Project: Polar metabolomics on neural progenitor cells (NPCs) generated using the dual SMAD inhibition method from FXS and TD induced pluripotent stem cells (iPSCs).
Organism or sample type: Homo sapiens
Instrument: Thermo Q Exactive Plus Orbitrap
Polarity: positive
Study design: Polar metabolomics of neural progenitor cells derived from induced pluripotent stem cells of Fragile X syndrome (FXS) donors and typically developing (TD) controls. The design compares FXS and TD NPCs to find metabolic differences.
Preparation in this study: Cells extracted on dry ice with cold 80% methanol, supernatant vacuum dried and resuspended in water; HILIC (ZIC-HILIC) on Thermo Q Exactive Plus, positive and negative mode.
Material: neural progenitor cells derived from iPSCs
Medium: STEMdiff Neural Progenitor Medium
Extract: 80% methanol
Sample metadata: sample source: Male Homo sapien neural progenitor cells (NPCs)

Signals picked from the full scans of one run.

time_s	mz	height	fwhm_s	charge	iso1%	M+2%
485	348.070	1.6e6	13	-	-	-
485	331.111	1.2e6	10	-	-	-
486	123.055	4.0e6	44	-	-	-
486	130.043	1.2e6	14	-	-	-
486	92.037	7.3e5	273	-	-	-
489	84.045	1.1e8	8	1	5	-
489	332.561	3.8e6	14	2	20	-
489	130.044	2.4e6	10	-	-	-
489	170.057	2.1e6	10	-	-	-
489	151.048	2.1e6	20	-	-	-
490	664.115	1.1e7	14	1	24	8
490	147.070	6.1e6	10	-	-	-
490	110.027	5.7e6	13	-	-	-
490	146.092	3.3e6	11	-	-	-
490	130.054	3.2e6	15	-	-	-
490	147.068	1.8e6	14	-	-	-
490	147.060	1.2e6	11	-	-	-
490	130.036	1.1e6	11	-	-	-
490	170.062	9.6e5	18	-	-	-
490	147.064	9.0e5	13	-	-	-
492	131.118	5.1e6	10	1	9	-
492	130.045	4.7e6	6	-	-	-
492	686.097	1.6e6	10	1	29	-
492	147.946	8.5e5	14	-	-	-
492	146.214	8.5e5	10	-	-	-
492	130.063	7.9e5	23	-	-	-
492	130.002	7.6e5	14	-	-	-
492	130.040	7.5e5	13	-	-	-
493	147.076	8.6e8	13	1	6	1
493	315.114	1.0e6	15	-	-	-
493	144.982	9.1e5	25	-	-	-
495	130.050	6.6e8	13	1	0	1
495	84.045	1.2e8	11	1	5	-
495	148.079	4.7e7	8	1	1	1
495	131.053	3.7e7	13	1	3	1
495	171.076	2.5e7	13	1	8	-
495	101.071	1.4e7	13	1	5	-
495	148.073	7.0e6	13	-	-	-
495	102.055	3.4e6	14	-	-	-
495	173.092	2.0e6	10	-	-	-
495	152.032	1.2e6	20	-	-	-
495	80.050	7.5e5	14	-	-	-
496	131.118	5.9e6	13	1	8	-
497	169.058	1.5e7	20	-	-	-
497	185.032	1.3e6	20	-	-	-
497	85.029	8.7e5	13	-	-	-
499	191.040	1.1e6	10	-	-	-
500	365.105	1.4e6	8	-	-	-
502	133.061	8.9e6	8	1	4	-
502	74.097	4.3e6	13	1	5	-
502	87.044	3.4e6	10	-	-	-
502	155.042	1.4e6	7	-	-	-
502	87.056	9.4e5	10	-	-	-
503	473.119	1.5e6	11	1	16	-
504	104.071	1.6e7	6	-	-	-
504	190.071	3.6e6	10	1	9	-
504	361.182	2.8e6	11	1	12	-
504	172.060	8.7e5	8	-	-	-
506	86.060	7.8e6	6	1	7	-
507	332.068	8.2e5	13	-	-	-
509	179.048	1.7e6	11	-	-	-
509	233.059	7.4e5	11	-	-	-
510	308.091	1.2e8	11	1	11	5
510	104.071	4.0e7	14	1	5	1
510	87.044	1.1e7	11	1	5	-
510	130.159	2.3e6	79	-	-	-
510	615.174	1.8e6	8	1	23	12
511	330.072	1.7e7	14	1	11	1
511	346.046	2.9e6	16	-	-	-
511	118.061	1.7e6	4	-	-	-
511	76.040	1.5e6	6	-	-	-
511	637.156	9.4e5	11	1	23	-
513	102.055	3.3e6	6	1	8	-
513	88.076	3.0e6	27	-	-	-
514	156.077	1.0e7	23	1	8	-
514	106.050	6.1e6	6	-	-	-
514	76.040	3.4e6	8	-	-	-
514	72.081	2.2e6	18	-	-	-
514	110.071	2.1e6	7	1	7	-
516	148.060	1.1e8	10	1	0	1
516	399.144	7.8e6	10	1	18	5
516	149.064	6.8e6	11	1	18	-
516	118.061	5.5e6	6	1	4	-
516	513.139	2.6e6	7	1	17	-
516	491.157	1.1e6	8	-	-	-
517	262.050	1.3e7	38	-	-	-
517	238.045	7.0e5	7	-	-	-
519	222.029	1.2e6	10	-	-	-
519	395.161	9.2e5	27	-	-	-
519	399.129	9.2e5	10	-	-	-
519	381.103	7.8e5	13	-	-	-
519	421.110	7.0e5	8	-	-	-
520	102.055	5.0e6	7	-	-	-
520	176.055	4.8e6	6	-	-	-
520	216.063	4.4e6	11	-	-	-
520	184.060	2.4e6	20	-	-	-
520	184.092	1.8e6	15	-	-	-
520	158.045	1.8e6	11	-	-	-
520	185.292	1.7e6	14	-	-	-
520	182.864	1.7e6	14	-	-	-
